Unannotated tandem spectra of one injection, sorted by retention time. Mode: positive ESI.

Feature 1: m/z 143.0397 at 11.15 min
#1 56.965  34
#2 61.007  5
#3 70.013  27
#4 78.997  8
#5 79.018  100
#6 88.023  44
#7 97.008  28
#8 102.013  5
#9 114.115  8
#10 120.024  57

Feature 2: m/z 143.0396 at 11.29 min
#1 56.965  30
#2 70.013  26
#3 78.997  7
#4 79.018  100
#5 88.023  40
#6 97.008  27
#7 114.115  7
#8 120.024  54

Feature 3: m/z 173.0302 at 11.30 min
#1 80.993  4
#2 97.008  7
#3 99.003  30
#4 104.009  6
#5 122.019  77
#6 132.004  22
#7 150.014  100

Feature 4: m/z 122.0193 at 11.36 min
#1 56.965  23
#2 60.987  3
#3 70.013  8
#4 78.997  6
#5 79.018  37
#6 88.023  18
#7 97.008  35
#8 99.003  14
#9 104.009  3
#10 122.019  100

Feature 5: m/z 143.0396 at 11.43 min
#1 56.965  28
#2 70.013  25
#3 78.997  11
#4 79.018  100
#5 88.023  36
#6 97.008  18
#7 120.024  41

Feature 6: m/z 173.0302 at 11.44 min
#1 97.008  7
#2 99.003  29
#3 104.009  5
#4 122.019  74
#5 132.004  20
#6 150.014  100

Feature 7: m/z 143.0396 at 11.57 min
#1 56.965  31
#2 60.958  5
#3 70.013  27
#4 78.997  6
#5 79.018  100
#6 88.023  41
#7 97.008  25
#8 102.013  4
#9 114.115  8
#10 120.024  54

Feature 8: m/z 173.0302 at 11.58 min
#1 78.997  5
#2 80.993  7
#3 99.003  28
#4 104.009  7
#5 122.019  72
#6 132.003  17
#7 150.014  100

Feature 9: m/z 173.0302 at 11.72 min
#1 80.993  5
#2 99.003  23
#3 104.009  5
#4 122.020  61
#5 132.004  15
#6 150.014  100

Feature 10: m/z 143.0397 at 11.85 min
#1 56.965  32
#2 70.013  24
#3 78.997  5
#4 79.018  100
#5 88.023  40
#6 97.008  23
#7 114.115  7
#8 120.024  42

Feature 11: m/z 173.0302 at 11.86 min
#1 97.008  7
#2 99.003  30
#3 104.009  5
#4 122.019  75
#5 132.004  21
#6 150.014  100

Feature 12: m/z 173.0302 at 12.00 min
#1 80.993  14
#2 97.008  5
#3 99.003  24
#4 104.009  7
#5 122.019  69
#6 132.003  29
#7 150.014  100

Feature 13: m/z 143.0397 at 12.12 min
#1 56.965  31
#2 60.958  4
#3 70.013  27
#4 78.997  5
#5 79.018  100
#6 88.023  39
#7 97.008  19
#8 114.115  5
#9 120.024  41

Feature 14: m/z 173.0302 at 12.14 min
#1 80.993  4
#2 97.008  7
#3 99.003  30
#4 104.009  5
#5 122.019  81
#6 132.004  23
#7 150.014  100

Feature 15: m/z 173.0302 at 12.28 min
#1 80.993  6
#2 97.008  7
#3 99.003  30
#4 104.008  6
#5 122.019  76
#6 132.004  20
#7 150.014  100

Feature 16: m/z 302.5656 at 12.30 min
#1 56.965  31
#2 123.044  100
#3 153.019  37
#4 182.996  7
#5 201.007  8
#6 244.997  64
#7 263.008  50
#8 268.013  27
#9 273.075  78
#10 286.024  19

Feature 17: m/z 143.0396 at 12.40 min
#1 56.965  37
#2 61.007  6
#3 70.013  29
#4 78.997  5
#5 79.018  100
#6 88.023  44
#7 97.008  18
#8 114.115  4
#9 120.024  35

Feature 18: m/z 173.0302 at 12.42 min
#1 80.993  5
#2 97.008  8
#3 99.003  32
#4 104.009  5
#5 122.019  80
#6 132.004  22
#7 150.014  100

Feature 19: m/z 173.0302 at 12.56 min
#1 80.993  4
#2 97.008  8
#3 99.003  31
#4 104.009  4
#5 122.019  77
#6 132.004  22
#7 150.014  100

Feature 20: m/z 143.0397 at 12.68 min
#1 56.965  33
#2 61.007  7
#3 70.013  28
#4 78.997  4
#5 79.018  100
#6 88.023  41
#7 97.008  15
#8 120.024  29

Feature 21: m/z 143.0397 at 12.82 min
#1 56.965  33
#2 61.007  6
#3 70.013  31
#4 79.018  100
#5 88.023  39
#6 97.008  14
#7 120.024  26

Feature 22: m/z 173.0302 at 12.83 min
#1 97.008  5
#2 99.003  27
#3 104.009  5
#4 122.019  75
#5 132.004  21
#6 150.014  100
#7 173.030  5

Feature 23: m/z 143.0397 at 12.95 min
#1 56.965  32
#2 61.008  5
#3 70.013  29
#4 78.997  4
#5 79.018  100
#6 88.023  37
#7 97.008  14
#8 120.024  27

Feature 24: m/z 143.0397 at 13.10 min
#1 56.965  34
#2 70.013  30
#3 78.997  7
#4 79.018  100
#5 88.023  43
#6 97.008  6
#7 120.024  23

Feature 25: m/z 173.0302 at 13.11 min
#1 80.993  6
#2 99.004  25
#3 104.009  11
#4 122.020  62
#5 132.004  22
#6 150.014  100

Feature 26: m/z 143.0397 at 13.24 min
#1 56.965  28
#2 70.013  32
#3 78.997  8
#4 79.018  100
#5 88.023  37
#6 97.008  8
#7 120.024  20

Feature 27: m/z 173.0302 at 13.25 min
#1 80.993  5
#2 97.008  6
#3 99.003  32
#4 104.009  5
#5 122.019  90
#6 132.004  20
#7 150.014  100

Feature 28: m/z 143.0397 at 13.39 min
#1 56.965  36
#2 61.007  6
#3 70.013  30
#4 79.018  100
#5 88.023  37
#6 97.008  12
#7 120.024  24

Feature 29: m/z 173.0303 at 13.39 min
#1 99.003  28
#2 104.009  13
#3 122.019  92
#4 132.003  24
#5 150.014  100

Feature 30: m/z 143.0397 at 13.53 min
#1 56.965  33
#2 61.007  7
#3 70.013  32
#4 79.018  100
#5 88.023  37
#6 97.008  10
#7 120.024  22

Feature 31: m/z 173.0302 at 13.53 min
#1 80.993  13
#2 99.003  26
#3 104.009  5
#4 122.019  69
#5 132.004  25
#6 150.014  100

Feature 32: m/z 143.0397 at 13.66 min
#1 56.965  29
#2 70.013  27
#3 79.018  100
#4 88.023  34
#5 97.008  8
#6 120.024  17

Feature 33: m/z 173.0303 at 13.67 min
#1 97.008  7
#2 99.003  29
#3 104.009  5
#4 122.019  78
#5 132.004  20
#6 150.014  100

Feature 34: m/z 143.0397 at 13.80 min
#1 56.965  41
#2 61.008  5
#3 70.013  31
#4 78.997  5
#5 79.018  100
#6 88.023  32
#7 97.008  6
#8 120.024  21

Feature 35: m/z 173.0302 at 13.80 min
#1 80.993  4
#2 97.008  8
#3 99.003  28
#4 104.009  5
#5 122.019  79
#6 132.004  19
#7 150.014  100
#8 173.031  4

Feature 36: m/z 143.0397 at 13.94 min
#1 56.965  33
#2 61.007  5
#3 70.013  28
#4 79.018  100
#5 88.023  38
#6 97.008  11
#7 120.024  18

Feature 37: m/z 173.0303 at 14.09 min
#1 80.993  5
#2 97.008  6
#3 99.003  31
#4 104.009  6
#5 122.019  81
#6 132.004  20
#7 150.014  100
#8 173.030  4

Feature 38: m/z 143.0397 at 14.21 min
#1 56.965  30
#2 61.007  5
#3 70.013  28
#4 79.018  100
#5 88.023  32
#6 97.008  9
#7 120.024  18

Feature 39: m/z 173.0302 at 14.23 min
#1 80.993  4
#2 97.008  7
#3 99.003  30
#4 104.009  4
#5 122.019  76
#6 132.004  21
#7 150.014  100
#8 173.031  5

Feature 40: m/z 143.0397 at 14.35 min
#1 56.965  28
#2 70.013  25
#3 79.018  100
#4 88.023  31
#5 97.008  7
#6 120.024  17

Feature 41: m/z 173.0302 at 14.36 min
#1 80.993  4
#2 97.008  7
#3 99.003  34
#4 104.009  6
#5 122.019  82
#6 132.004  21
#7 150.014  100
#8 173.031  5

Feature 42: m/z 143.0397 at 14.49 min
#1 56.965  28
#2 61.007  5
#3 70.013  30
#4 79.018  100
#5 88.023  31
#6 97.008  8
#7 120.024  14

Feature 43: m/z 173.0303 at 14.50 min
#1 80.993  5
#2 97.008  6
#3 99.003  26
#4 104.008  5
#5 122.019  77
#6 132.004  20
#7 150.014  100
#8 173.030  4

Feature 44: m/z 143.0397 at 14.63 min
#1 56.965  33
#2 61.008  5
#3 70.013  28
#4 79.018  100
#5 88.023  35
#6 97.008  5
#7 120.024  16

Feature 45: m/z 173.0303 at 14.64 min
#1 80.993  5
#2 97.008  7
#3 99.003  29
#4 104.009  6
#5 122.019  78
#6 132.004  21
#7 150.014  100

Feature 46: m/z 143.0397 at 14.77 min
#1 56.965  39
#2 61.008  5
#3 70.013  28
#4 79.018  100
#5 88.023  45
#6 97.008  4
#7 120.024  17

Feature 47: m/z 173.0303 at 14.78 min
#1 80.993  4
#2 97.008  8
#3 99.003  32
#4 104.009  4
#5 122.019  75
#6 132.004  22
#7 150.014  100

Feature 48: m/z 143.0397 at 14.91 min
#1 56.965  37
#2 61.008  5
#3 70.013  27
#4 79.018  100
#5 88.023  43
#6 97.008  5
#7 120.024  13

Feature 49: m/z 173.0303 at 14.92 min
#1 80.993  5
#2 97.008  8
#3 99.003  34
#4 104.009  6
#5 122.019  82
#6 132.004  22
#7 150.014  100

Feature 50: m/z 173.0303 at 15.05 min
#1 97.008  9
#2 99.004  32
#3 104.009  6
#4 122.019  75
#5 132.004  19
#6 150.014  100
#7 173.030  6

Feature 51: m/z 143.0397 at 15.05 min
#1 56.965  37
#2 61.008  5
#3 70.013  25
#4 79.018  100
#5 88.023  42
#6 97.008  5
#7 120.024  15

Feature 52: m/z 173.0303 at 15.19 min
#1 97.008  7
#2 99.003  26
#3 104.009  6
#4 122.019  79
#5 132.004  19
#6 150.014  100
#7 173.030  5

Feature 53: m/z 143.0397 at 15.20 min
#1 56.965  31
#2 61.008  5
#3 70.013  29
#4 79.018  100
#5 88.023  32
#6 97.008  5
#7 120.024  9

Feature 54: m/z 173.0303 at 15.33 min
#1 80.993  6
#2 97.008  7
#3 99.003  30
#4 104.009  4
#5 122.020  76
#6 132.004  21
#7 150.014  100
#8 173.031  5

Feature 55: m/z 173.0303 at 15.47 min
#1 97.008  8
#2 99.003  29
#3 104.009  6
#4 122.019  77
#5 132.004  20
#6 150.014  100
#7 173.030  7

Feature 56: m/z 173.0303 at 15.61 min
#1 80.993  5
#2 97.008  8
#3 99.003  34
#4 104.009  6
#5 122.019  84
#6 132.004  21
#7 150.014  100
#8 173.030  5

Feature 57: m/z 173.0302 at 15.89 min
#1 80.993  6
#2 97.008  8
#3 99.003  29
#4 104.009  4
#5 122.019  75
#6 132.004  17
#7 150.014  100
#8 173.031  8

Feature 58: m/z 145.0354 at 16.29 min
#1 62.929  7
#2 78.997  6
#3 81.015  7
#4 97.008  19
#5 99.003  6
#6 104.008  4
#7 121.966  11
#8 122.019  100
#9 145.035  6

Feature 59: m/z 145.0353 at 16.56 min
#1 62.929  13
#2 81.014  11
#3 90.020  5
#4 97.008  19
#5 99.003  6
#6 100.112  5
#7 104.008  5
#8 121.966  31
#9 122.019  100
#10 145.036  9

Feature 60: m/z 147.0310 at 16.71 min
#1 97.008  11
#2 123.965  6
#3 124.015  100
#4 142.026  16
#5 147.031  11

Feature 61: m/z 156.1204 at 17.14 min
#1 59.031  6
#2 62.990  5
#3 77.042  38
#4 81.000  4
#5 93.037  14
#6 105.073  100
#7 128.089  8
#8 133.104  27

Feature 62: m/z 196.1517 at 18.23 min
#1 61.011  26
#2 62.990  8
#3 73.047  17
#4 79.021  9
#5 81.070  20
#6 91.058  100
#7 105.073  10
#8 107.052  10
#9 173.136  73
#10 196.152  13

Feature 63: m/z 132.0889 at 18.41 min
#1 79.997  15
#2 88.004  88
#3 89.002  100
#4 97.010  36
#5 98.007  50
#6 100.015  19
#7 115.964  45
#8 116.972  12
#9 117.960  27
#10 132.089  39

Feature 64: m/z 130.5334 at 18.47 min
#1 77.999  21
#2 87.004  100
#3 96.010  8
#4 113.964  30

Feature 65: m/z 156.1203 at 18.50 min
#1 59.032  8
#2 77.042  24
#3 87.063  4
#4 105.073  100
#5 133.105  17

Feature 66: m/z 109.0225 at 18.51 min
#1 67.054  6
#2 77.001  20
#3 86.006  100
#4 95.012  15

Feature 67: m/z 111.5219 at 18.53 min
#1 52.067  6
#2 67.990  25
#3 76.995  8
#4 88.005  84
#5 89.002  68
#6 91.006  30
#7 97.010  75
#8 98.007  53
#9 100.011  100

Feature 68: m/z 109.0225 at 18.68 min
#1 67.054  12
#2 70.942  6
#3 77.001  23
#4 86.006  100
#5 88.953  4
#6 95.012  5

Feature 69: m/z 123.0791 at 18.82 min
#1 62.979  13
#2 79.030  11
#3 80.934  13
#4 81.070  22
#5 82.053  100
#6 123.081  67

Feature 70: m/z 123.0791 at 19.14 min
#1 81.070  5
#2 82.053  100
#3 123.080  15

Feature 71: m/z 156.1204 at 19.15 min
#1 59.031  5
#2 62.990  5
#3 77.042  33
#4 87.062  5
#5 93.037  11
#6 105.073  100
#7 115.094  5
#8 128.089  11
#9 133.105  29
#10 156.121  5

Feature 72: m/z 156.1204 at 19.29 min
#1 59.031  5
#2 62.990  5
#3 77.042  36
#4 87.062  5
#5 93.037  13
#6 105.073  100
#7 115.094  5
#8 128.089  12
#9 133.105  28
#10 156.121  4

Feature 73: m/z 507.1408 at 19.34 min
#1 123.025  46
#2 123.035  30
#3 129.104  5
#4 507.143  100

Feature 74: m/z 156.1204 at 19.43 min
#1 59.032  14
#2 75.026  4
#3 77.042  38
#4 87.063  7
#5 93.037  8
#6 105.073  100
#7 115.094  4
#8 133.105  27

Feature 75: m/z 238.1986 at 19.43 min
#1 59.032  27
#2 73.047  33
#3 75.026  9
#4 77.042  12
#5 91.058  36
#6 115.094  11
#7 133.105  100
#8 215.183  49
#9 219.838  6
#10 238.199  21

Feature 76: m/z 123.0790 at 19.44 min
#1 82.053  100
#2 123.080  10

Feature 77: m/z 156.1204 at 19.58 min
#1 59.031  6
#2 62.990  5
#3 77.042  37
#4 87.063  5
#5 93.037  12
#6 105.073  100
#7 115.094  5
#8 128.089  13
#9 133.104  25
#10 156.122  4

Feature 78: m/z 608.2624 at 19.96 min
#1 110.136  3
#2 254.159  2
#3 275.290  2
#4 445.201  10
#5 473.198  9
#6 521.261  3
#7 536.243  4
#8 548.240  15
#9 549.251  32
#10 608.262  100

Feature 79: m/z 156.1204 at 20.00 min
#1 59.032  7
#2 62.990  5
#3 77.042  38
#4 87.063  7
#5 93.037  13
#6 98.048  4
#7 105.073  100
#8 115.094  5
#9 128.089  12
#10 133.104  26

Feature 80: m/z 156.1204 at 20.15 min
#1 59.031  7
#2 62.990  5
#3 77.042  42
#4 87.063  6
#5 93.037  16
#6 98.048  6
#7 105.073  100
#8 128.089  12
#9 133.104  28
#10 139.074  5

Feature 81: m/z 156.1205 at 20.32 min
#1 59.031  6
#2 62.990  4
#3 77.042  39
#4 87.062  6
#5 93.037  14
#6 98.047  8
#7 105.073  100
#8 128.089  13
#9 133.104  29
#10 139.074  6

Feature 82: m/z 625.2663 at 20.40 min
#1 60.038  5
#2 211.193  5
#3 278.703  6
#4 406.675  4
#5 408.162  5
#6 542.889  5
#7 592.271  39
#8 593.236  22
#9 608.261  29
#10 625.267  100

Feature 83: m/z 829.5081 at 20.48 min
#1 70.937  5
#2 196.848  7
#3 783.469  48
#4 811.495  20
#5 829.509  100

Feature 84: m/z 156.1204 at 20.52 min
#1 59.031  5
#2 62.990  4
#3 75.026  6
#4 77.042  35
#5 87.062  7
#6 93.037  5
#7 98.048  14
#8 105.073  100
#9 133.104  33
#10 139.074  14

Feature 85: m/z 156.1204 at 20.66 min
#1 59.032  14
#2 77.042  36
#3 87.063  7
#4 98.048  26
#5 105.073  100
#6 133.105  28
#7 139.074  18

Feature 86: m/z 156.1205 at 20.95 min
#1 59.031  7
#2 77.042  40
#3 87.063  6
#4 93.037  13
#5 98.048  11
#6 105.073  100
#7 115.094  4
#8 128.089  10
#9 133.104  28
#10 139.074  9

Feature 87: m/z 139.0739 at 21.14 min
#1 57.021  18
#2 58.029  8
#3 70.905  4
#4 79.055  4
#5 98.048  100
#6 139.074  10

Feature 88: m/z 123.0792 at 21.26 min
#1 82.053  100
#2 123.080  10

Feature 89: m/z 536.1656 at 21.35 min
#1 73.047  50
#2 91.058  52
#3 167.056  43
#4 283.030  30
#5 299.062  100
#6 406.212  44
#7 420.228  53
#8 503.108  35
#9 519.138  35
#10 536.168  72

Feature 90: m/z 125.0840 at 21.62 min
#1 83.060  16
#2 84.045  73
#3 84.064  20
#4 125.083  100

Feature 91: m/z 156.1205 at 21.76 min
#1 59.032  7
#2 66.977  5
#3 77.042  32
#4 87.063  6
#5 98.048  8
#6 105.073  100
#7 128.155  4
#8 133.104  26

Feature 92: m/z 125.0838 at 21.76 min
#1 56.050  12
#2 82.065  14
#3 83.060  27
#4 84.044  75
#5 125.083  100

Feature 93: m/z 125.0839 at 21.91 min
#1 78.912  11
#2 83.060  13
#3 84.044  100
#4 84.064  20
#5 125.083  99

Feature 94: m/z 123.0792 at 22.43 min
#1 52.950  14
#2 82.053  93
#3 98.135  15
#4 123.081  100

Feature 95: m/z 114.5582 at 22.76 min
#1 53.019  14
#2 62.024  100
#3 71.029  22
#4 82.014  20

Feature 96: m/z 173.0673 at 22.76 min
#1 80.993  7
#2 82.014  48
#3 99.004  13
#4 100.025  100
#5 118.035  23
#6 122.019  39
#7 123.040  16
#8 132.004  10
#9 141.051  8
#10 150.014  54

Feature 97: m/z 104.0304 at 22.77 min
#1 60.958  100
#2 72.009  12
#3 81.015  43
#4 90.020  25

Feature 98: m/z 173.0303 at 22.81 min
#1 78.997  4
#2 80.993  9
#3 99.003  25
#4 104.009  12
#5 122.019  73
#6 132.004  23
#7 150.014  100

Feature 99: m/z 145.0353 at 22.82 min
#1 60.987  6
#2 62.929  30
#3 78.997  9
#4 81.014  8
#5 97.008  11
#6 99.004  5
#7 103.956  5
#8 104.009  5
#9 121.966  65
#10 122.019  100

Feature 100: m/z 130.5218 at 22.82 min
#1 67.935  33
#2 76.002  11
#3 77.999  26
#4 85.007  91
#5 85.946  6
#6 87.004  100
#7 94.012  6
#8 96.009  13
#9 113.964  39
#10 126.972  40

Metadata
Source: Camellia sinensis
Mass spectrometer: Thermo Q-Exactive Focus
Study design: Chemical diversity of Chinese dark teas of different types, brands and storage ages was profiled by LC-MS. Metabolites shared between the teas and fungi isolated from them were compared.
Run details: factory: Shaanxi Xianyang Jing Wei Fu Tea Co. Ltd; time: 1 years storage; treatment: Fuzhuan brick tea; material: dark tea leaves
Project: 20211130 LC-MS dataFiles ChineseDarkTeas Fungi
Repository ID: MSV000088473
